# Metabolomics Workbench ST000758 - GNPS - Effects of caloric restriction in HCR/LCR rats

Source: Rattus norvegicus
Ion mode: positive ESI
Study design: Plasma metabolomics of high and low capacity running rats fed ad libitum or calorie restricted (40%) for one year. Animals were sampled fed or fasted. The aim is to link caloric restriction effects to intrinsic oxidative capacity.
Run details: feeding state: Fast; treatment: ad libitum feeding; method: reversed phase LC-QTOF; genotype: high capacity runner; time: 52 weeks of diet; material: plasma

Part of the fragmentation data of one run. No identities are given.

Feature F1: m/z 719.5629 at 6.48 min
m/e | norm. int.
147.117 | 4
149.132 | 3
161.131 | 4
175.150 | 3
184.073 | 76
185.076 | 10
215.181 | 3
243.212 | 3
259.241 | 3
287.273 | 5
315.195 | 3
333.207 | 12
351.218 | 20
369.352 | 100
370.357 | 3
384.335 | 4
701.560 | 6
702.555 | 5

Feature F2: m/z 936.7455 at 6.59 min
m/e | norm. int.
277.216 | 3
467.373 | 4
505.352 | 3
507.405 | 2
529.392 | 3
545.385 | 5
589.482 | 16
627.464 | 7
645.469 | 3
759.573 | 5
761.590 | 5
777.578 | 2
783.615 | 5
801.625 | 8
865.692 | 6
883.698 | 21
901.706 | 8
936.745 | 100

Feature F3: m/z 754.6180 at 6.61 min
m/e | norm. int.
147.116 | 2
161.132 | 2
243.211 | 2
315.194 | 4
333.206 | 9
351.217 | 10
367.335 | 14
369.227 | 2
369.351 | 100
370.355 | 4
579.532 | 2
601.459 | 2
695.516 | 2
701.548 | 10
719.559 | 57
737.568 | 5

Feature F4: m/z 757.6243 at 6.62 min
m/e | norm. int.
146.981 | 1
184.073 | 26
317.212 | 1
335.218 | 1
369.351 | 9
370.354 | 12
389.195 | 1
536.457 | 1
552.504 | 2
574.486 | 3
686.556 | 2
697.476 | 1
698.481 | 6
704.565 | 3
722.577 | 4
739.611 | 1
740.581 | 1
757.616 | 100

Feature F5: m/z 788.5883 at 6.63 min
m/e | norm. int.
161.131 | 1
184.073 | 5
185.075 | 1
349.200 | 1
367.209 | 1
369.350 | 26
370.354 | 10
371.358 | 5
385.220 | 2
402.206 | 1
403.232 | 1
729.482 | 5
735.558 | 4
753.561 | 6
770.587 | 1
771.562 | 4
785.590 | 1
788.592 | 100

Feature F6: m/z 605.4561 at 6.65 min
m/e | norm. int.
123.114 | 3
147.115 | 5
161.133 | 3
163.148 | 3
175.148 | 3
201.106 | 4
244.212 | 3
273.259 | 4
369.352 | 82
370.355 | 100
384.369 | 3
394.349 | 5
527.424 | 3
570.453 | 9
570.493 | 4
575.294 | 9
587.491 | 7
605.448 | 10

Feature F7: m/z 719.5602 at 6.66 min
m/e | norm. int.
147.116 | 4
161.131 | 4
175.148 | 4
184.073 | 52
185.077 | 8
189.165 | 3
233.230 | 4
259.247 | 3
315.197 | 3
333.208 | 5
351.220 | 12
367.346 | 5
369.351 | 100
370.357 | 6
383.330 | 46
384.333 | 4
683.531 | 4
701.550 | 24

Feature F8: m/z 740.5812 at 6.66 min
m/e | norm. int.
184.074 | 9
367.337 | 8
368.338 | 14
369.350 | 16
370.359 | 7
371.362 | 2
411.353 | 2
425.266 | 3
478.326 | 2
551.489 | 2
681.459 | 2
681.489 | 7
687.558 | 3
704.568 | 4
722.589 | 4
723.462 | 3
734.566 | 9
740.574 | 100

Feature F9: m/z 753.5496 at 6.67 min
m/e | norm. int.
147.116 | 5
243.212 | 5
257.229 | 5
331.191 | 8
332.191 | 5
349.203 | 12
350.203 | 9
367.210 | 10
367.338 | 11
368.221 | 5
368.338 | 13
369.352 | 82
370.355 | 100
694.519 | 7
700.534 | 11
718.551 | 37
735.560 | 5
736.562 | 38

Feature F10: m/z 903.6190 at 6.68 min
m/e | norm. int.
184.073 | 8
219.175 | 42
306.105 | 7
346.167 | 7
369.347 | 10
468.213 | 13
519.197 | 8
524.275 | 34
575.263 | 12
631.324 | 26
686.381 | 8
687.384 | 19
743.454 | 7
760.466 | 8
843.574 | 30
861.583 | 7
885.630 | 7
903.625 | 100

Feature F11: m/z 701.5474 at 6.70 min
m/e | norm. int.
184.074 | 2
369.352 | 14
370.357 | 2
383.332 | 100
538.495 | 3
683.520 | 3
683.547 | 5
701.546 | 71

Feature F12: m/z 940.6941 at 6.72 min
m/e | norm. int.
369.347 | 2
371.364 | 2
589.507 | 3
595.471 | 3
599.489 | 5
611.467 | 3
723.488 | 3
782.570 | 9
798.550 | 4
858.549 | 6
866.539 | 3
869.684 | 3
887.655 | 10
905.627 | 2
905.675 | 10
905.718 | 5
923.699 | 7
940.697 | 100

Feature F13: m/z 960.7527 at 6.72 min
m/e | norm. int.
293.212 | 4
391.284 | 3
491.372 | 2
573.491 | 3
589.486 | 4
615.492 | 10
631.488 | 12
631.513 | 2
643.453 | 19
760.596 | 5
801.561 | 3
801.588 | 7
825.632 | 3
889.687 | 8
907.695 | 27
925.709 | 26
943.700 | 3
960.745 | 100

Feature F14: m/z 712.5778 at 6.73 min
m/e | norm. int.
339.290 | 3
367.338 | 9
369.348 | 8
383.332 | 100
413.290 | 7
439.307 | 6
577.517 | 11
677.551 | 39
695.562 | 11
712.580 | 44

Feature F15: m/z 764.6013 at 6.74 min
m/e | norm. int.
184.073 | 10
185.076 | 4
186.077 | 4
187.080 | 1
340.282 | 1
369.351 | 2
370.352 | 1
579.533 | 17
764.595 | 100

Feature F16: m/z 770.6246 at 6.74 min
m/e | norm. int.
161.132 | 3
184.073 | 39
185.077 | 5
331.190 | 3
349.200 | 6
367.212 | 5
367.334 | 3
369.352 | 100
370.355 | 5
371.358 | 3
385.220 | 3
717.544 | 3
735.552 | 10
753.566 | 3
760.581 | 16
761.585 | 31
762.589 | 27
763.593 | 11

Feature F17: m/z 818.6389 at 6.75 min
m/e | norm. int.
184.073 | 15
760.583 | 100

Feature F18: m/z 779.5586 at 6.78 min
m/e | norm. int.
184.073 | 1
369.352 | 10
370.356 | 11
478.331 | 4
504.347 | 5
506.361 | 2
577.527 | 2
638.442 | 1
651.440 | 2
726.542 | 2
739.468 | 2
744.572 | 6
760.564 | 1
760.597 | 2
761.591 | 1
762.591 | 5
762.620 | 2
779.565 | 100

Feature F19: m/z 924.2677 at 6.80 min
m/e | norm. int.
221.084 | 1
223.064 | 2
267.000 | 2
281.053 | 4
297.082 | 2
299.063 | 1
341.018 | 6
355.070 | 23
359.028 | 1
371.102 | 22
415.037 | 1
429.088 | 18
445.121 | 13
503.106 | 3
519.138 | 3
651.143 | 1
889.234 | 12
924.268 | 100

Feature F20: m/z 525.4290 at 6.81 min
m/e | norm. int.
88.108 | 4
97.102 | 7
123.120 | 5
147.120 | 10
155.078 | 6
184.075 | 81
185.073 | 18
185.084 | 6
257.003 | 11
369.348 | 100
381.353 | 35
395.171 | 9
452.237 | 5
465.227 | 10
490.477 | 35
507.350 | 23
507.388 | 41
507.414 | 20

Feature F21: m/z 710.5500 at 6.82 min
m/e | norm. int.
147.118 | 2
264.268 | 5
307.192 | 2
342.216 | 3
367.337 | 5
369.352 | 42
370.353 | 9
383.330 | 100
547.483 | 2
657.523 | 4
675.535 | 10
692.539 | 5
693.548 | 43

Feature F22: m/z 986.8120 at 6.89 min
m/e | norm. int.
369.352 | 100
485.396 | 7
502.425 | 24
786.587 | 2
915.711 | 3
933.709 | 6
951.726 | 4

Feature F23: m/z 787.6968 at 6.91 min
m/e | norm. int.
86.098 | 4
125.001 | 9
184.074 | 100
184.851 | 3
184.963 | 8
185.076 | 42
503.331 | 2
524.369 | 4
525.374 | 6
604.537 | 3
785.074 | 26

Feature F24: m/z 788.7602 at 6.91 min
m/e | norm. int.
86.098 | 2
125.000 | 5
184.074 | 100
185.077 | 55
186.078 | 27
369.351 | 2
786.073 | 15

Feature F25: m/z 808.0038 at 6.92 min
m/e | norm. int.
184.074 | 46
185.077 | 6
786.598 | 91
787.601 | 100
788.603 | 26

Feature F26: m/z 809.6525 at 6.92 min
m/e | norm. int.
184.074 | 36
604.538 | 1
625.512 | 1
626.520 | 5
749.504 | 1
750.512 | 6
773.506 | 1
786.599 | 5
787.601 | 2
788.607 | 2
789.606 | 1
791.638 | 1
809.646 | 100

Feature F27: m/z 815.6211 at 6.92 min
m/e | norm. int.
184.074 | 14
185.076 | 3
186.078 | 3
369.349 | 1
370.359 | 1
397.378 | 1
615.543 | 1
759.579 | 3
780.573 | 1
786.598 | 17
787.596 | 1
787.621 | 1
810.597 | 17
811.588 | 1
812.977 | 1
813.018 | 1
813.067 | 1
815.619 | 100

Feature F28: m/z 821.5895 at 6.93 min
m/e | norm. int.
184.074 | 60
185.077 | 8
369.350 | 5
649.513 | 11
773.507 | 18
773.541 | 3
786.600 | 28
787.603 | 45
788.610 | 26
789.605 | 9
808.571 | 7
810.599 | 100
811.596 | 43
812.601 | 46
813.612 | 31
814.596 | 4
814.625 | 20
815.620 | 10

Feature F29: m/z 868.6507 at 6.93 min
m/e | norm. int.
184.073 | 11
810.598 | 100
868.647 | 27

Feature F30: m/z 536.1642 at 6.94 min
m/e | norm. int.
147.066 | 8
149.045 | 6
207.033 | 1
221.085 | 5
223.063 | 2
265.018 | 2
281.052 | 73
299.064 | 16
326.965 | 12
341.019 | 10
359.029 | 2
415.038 | 24
503.110 | 32
519.139 | 25
536.167 | 100

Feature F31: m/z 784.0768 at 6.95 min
m/e | norm. int.
125.000 | 3
135.116 | 2
184.073 | 100
185.078 | 9
367.346 | 4
369.354 | 63
370.349 | 8
381.197 | 9
383.366 | 3
396.368 | 2
397.381 | 3
398.385 | 4
600.507 | 3
749.551 | 6
762.574 | 2
763.580 | 3
766.586 | 5
767.529 | 3

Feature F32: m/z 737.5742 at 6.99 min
m/e | norm. int.
315.195 | 4
333.206 | 6
334.210 | 4
351.216 | 8
367.336 | 6
368.340 | 7
369.233 | 7
369.351 | 94
370.356 | 42
371.361 | 4
383.332 | 31
384.335 | 38
684.541 | 14
701.546 | 5
702.558 | 18
719.565 | 19
720.563 | 25
737.582 | 100

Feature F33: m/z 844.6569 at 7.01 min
m/e | norm. int.
184.073 | 12
786.600 | 100
844.649 | 27

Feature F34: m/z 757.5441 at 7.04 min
m/e | norm. int.
184.074 | 1
317.211 | 2
318.215 | 2
335.220 | 3
336.225 | 2
353.227 | 2
369.352 | 39
370.355 | 54
371.359 | 5
372.365 | 2
389.193 | 5
536.451 | 3
604.478 | 2
686.557 | 4
704.567 | 12
722.574 | 15
740.585 | 3
757.536 | 100

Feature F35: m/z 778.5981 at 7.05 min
m/e | norm. int.
184.073 | 3
357.204 | 2
367.334 | 1
369.350 | 37
370.356 | 1
375.217 | 2
479.340 | 2
481.353 | 1
601.517 | 1
671.561 | 1
671.581 | 1
720.590 | 10
725.557 | 3
743.565 | 9
743.625 | 1
760.586 | 1
761.584 | 5
778.603 | 100

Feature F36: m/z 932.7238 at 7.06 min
m/e | norm. int.
293.212 | 5
369.351 | 1
487.363 | 1
521.341 | 1
575.490 | 1
605.475 | 18
641.437 | 3
659.449 | 12
801.582 | 2
837.583 | 1
865.677 | 1
872.554 | 2
879.660 | 2
879.693 | 5
897.682 | 19
914.676 | 2
915.694 | 6
932.711 | 100

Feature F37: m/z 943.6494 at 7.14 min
m/e | norm. int.
219.175 | 58
468.210 | 12
524.275 | 42
534.525 | 51
535.529 | 74
552.536 | 29
553.539 | 44
614.481 | 9
628.462 | 11
630.320 | 9
630.484 | 9
631.326 | 26
686.385 | 11
687.384 | 9
742.442 | 11
890.695 | 46
908.705 | 57
943.657 | 100

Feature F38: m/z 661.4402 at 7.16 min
m/e | norm. int.
369.352 | 1
370.352 | 1
381.129 | 1
383.327 | 9
437.191 | 4
493.250 | 8
549.313 | 14
605.378 | 18
661.434 | 100

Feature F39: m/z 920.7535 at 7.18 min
m/e | norm. int.
467.374 | 5
529.389 | 7
534.526 | 12
589.482 | 4
611.467 | 14
629.474 | 9
743.574 | 6
745.596 | 4
753.603 | 24
767.616 | 30
785.627 | 16
849.698 | 23
860.571 | 13
867.704 | 100
885.715 | 32
902.742 | 4
902.869 | 8
920.751 | 98

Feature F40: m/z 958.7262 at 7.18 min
m/e | norm. int.
293.211 | 2
369.345 | 1
575.504 | 3
589.483 | 2
591.509 | 2
605.480 | 4
615.508 | 1
631.491 | 7
659.463 | 2
667.447 | 2
887.672 | 2
898.586 | 1
905.685 | 12
923.698 | 15
940.683 | 2
941.685 | 4
941.727 | 2
958.725 | 100

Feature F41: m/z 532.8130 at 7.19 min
m/e | norm. int.
55.018 | 2
67.055 | 2
81.072 | 5
127.069 | 5
143.015 | 24
187.151 | 6
329.210 | 27
369.350 | 84
370.377 | 8
371.338 | 11
371.389 | 19
373.366 | 12
515.412 | 100
515.450 | 13

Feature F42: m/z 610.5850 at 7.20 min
m/e | norm. int.
59.063 | 11
147.117 | 2
175.145 | 1
215.181 | 1
243.213 | 2
312.258 | 1
313.276 | 2
337.271 | 1
369.352 | 55
534.515 | 1
552.533 | 1
575.496 | 5
593.520 | 1
610.586 | 100

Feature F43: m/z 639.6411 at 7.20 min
m/e | norm. int.
88.113 | 36
264.266 | 10
270.284 | 2
369.353 | 9
370.352 | 7
453.223 | 2
454.124 | 6
509.167 | 3
509.283 | 2
510.286 | 4
534.526 | 18
552.533 | 15
566.253 | 8
566.342 | 7
622.298 | 8
622.331 | 11
622.415 | 28
639.642 | 100

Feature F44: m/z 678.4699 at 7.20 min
m/e | norm. int.
283.175 | 2
369.352 | 5
383.326 | 3
493.249 | 4
549.308 | 6
549.325 | 3
605.376 | 16
661.434 | 100
661.540 | 2
678.468 | 10

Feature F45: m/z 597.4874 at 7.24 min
m/e | norm. int.
229.143 | 10
249.178 | 8
264.270 | 42
277.181 | 9
278.194 | 12
369.353 | 34
370.356 | 17
478.405 | 17
518.468 | 29
519.484 | 20
520.481 | 100
534.459 | 62
534.519 | 24
534.556 | 20
548.475 | 34
552.551 | 8
562.445 | 16
580.514 | 88

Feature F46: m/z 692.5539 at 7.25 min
m/e | norm. int.
147.119 | 2
152.108 | 1
161.139 | 4
184.076 | 3
215.183 | 1
219.219 | 1
261.224 | 1
306.207 | 1
324.216 | 17
369.352 | 16
369.367 | 4
371.359 | 1
421.290 | 4
573.482 | 8
573.509 | 2
674.557 | 5
675.549 | 5
692.559 | 100

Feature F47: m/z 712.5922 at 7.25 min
m/e | norm. int.
147.117 | 2
159.114 | 2
161.135 | 3
247.242 | 3
291.195 | 3
293.212 | 2
309.208 | 4
367.337 | 100
369.353 | 85
383.338 | 4
384.337 | 2
659.557 | 3
677.547 | 14
694.575 | 3
695.555 | 3
712.587 | 47

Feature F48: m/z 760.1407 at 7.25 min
m/e | norm. int.
125.001 | 3
184.074 | 100
185.077 | 3
369.351 | 6
391.219 | 4
631.324 | 2
741.621 | 3

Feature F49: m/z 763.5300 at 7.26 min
m/e | norm. int.
125.000 | 5
184.073 | 100
185.076 | 35
511.357 | 2
761.151 | 14

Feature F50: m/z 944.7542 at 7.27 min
m/e | norm. int.
219.174 | 4
277.216 | 4
573.487 | 3
599.499 | 3
615.496 | 18
627.460 | 14
629.478 | 3
631.495 | 4
635.469 | 5
653.475 | 2
777.593 | 3
785.591 | 4
791.615 | 5
809.621 | 5
873.690 | 9
891.701 | 44
909.710 | 59
944.747 | 100

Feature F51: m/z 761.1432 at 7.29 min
m/e | norm. int.
125.001 | 3
184.074 | 100
185.076 | 17
369.356 | 5
370.355 | 5
375.256 | 2
391.213 | 3
392.225 | 3
393.224 | 2
492.339 | 8
579.531 | 5
579.558 | 3
580.534 | 9
672.325 | 3
743.598 | 2
758.502 | 3

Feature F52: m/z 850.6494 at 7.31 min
m/e | norm. int.
184.074 | 46
369.354 | 3
559.375 | 2
575.513 | 5
577.522 | 7
649.521 | 2
746.615 | 2
762.600 | 11
763.605 | 100
791.549 | 5
792.626 | 4
797.603 | 2
815.601 | 2
815.634 | 2
832.590 | 2

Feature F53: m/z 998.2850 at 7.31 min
m/e | norm. int.
281.050 | 4
297.083 | 2
299.063 | 1
341.019 | 4
355.070 | 15
371.101 | 18
429.089 | 13
445.121 | 11
503.106 | 5
519.136 | 2
575.503 | 2
927.739 | 1
944.746 | 2
945.762 | 4
963.253 | 10
963.707 | 2
980.714 | 1
998.292 | 100

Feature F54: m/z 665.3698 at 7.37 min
m/e | norm. int.
159.081 | 6
215.081 | 3
215.143 | 11
241.064 | 5
259.077 | 3
271.206 | 4
297.127 | 4
305.037 | 5
315.132 | 8
361.092 | 9
369.350 | 6
417.159 | 7
447.216 | 6
485.285 | 4
511.203 | 15
567.263 | 100
623.323 | 68
665.374 | 88

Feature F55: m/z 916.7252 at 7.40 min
m/e | norm. int.
277.217 | 5
293.211 | 4
573.491 | 2
575.502 | 2
577.521 | 2
589.483 | 17
603.464 | 2
605.475 | 16
625.438 | 2
627.458 | 2
643.457 | 24
645.475 | 2
783.621 | 2
863.681 | 6
881.682 | 59
898.689 | 2
899.693 | 48
916.717 | 100

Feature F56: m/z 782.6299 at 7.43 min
m/e | norm. int.
184.073 | 71
264.268 | 23
333.206 | 6
351.218 | 7
369.351 | 50
370.357 | 7
383.365 | 17
397.384 | 51
467.370 | 6
483.334 | 5
575.504 | 18
577.512 | 8
584.578 | 13
602.586 | 39
620.592 | 5
747.588 | 42
764.640 | 100
765.592 | 9

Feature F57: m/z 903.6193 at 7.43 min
m/e | norm. int.
217.160 | 4
219.174 | 50
249.185 | 5
362.169 | 8
363.179 | 5
564.344 | 15
580.336 | 4
581.349 | 8
632.329 | 11
686.377 | 8
688.389 | 4
742.447 | 7
743.450 | 21
799.508 | 73
816.637 | 4
850.699 | 43
868.675 | 5
903.622 | 100

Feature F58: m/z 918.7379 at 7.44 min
m/e | norm. int.
277.216 | 5
293.212 | 4
505.352 | 3
545.382 | 4
573.487 | 8
589.483 | 16
591.489 | 3
605.477 | 13
607.486 | 3
627.459 | 28
645.464 | 4
761.588 | 8
783.612 | 9
801.623 | 9
865.690 | 35
883.697 | 56
901.702 | 12
918.733 | 100

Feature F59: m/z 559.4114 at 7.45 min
m/e | norm. int.
147.121 | 1
191.069 | 11
257.224 | 1
285.241 | 2
286.242 | 1
313.272 | 1
314.276 | 2
369.348 | 1
370.350 | 1
383.361 | 1
384.369 | 1
398.388 | 3
524.473 | 11
524.507 | 1
542.417 | 1
542.453 | 1
557.613 | 1
559.412 | 100

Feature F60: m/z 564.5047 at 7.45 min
m/e | norm. int.
161.096 | 39
165.054 | 9
175.114 | 3
183.071 | 2
203.107 | 31
217.160 | 11
221.118 | 22
259.166 | 7
435.349 | 6
473.398 | 35
487.457 | 8
491.410 | 25
491.448 | 3
519.471 | 9
529.462 | 100
547.473 | 7
547.514 | 3
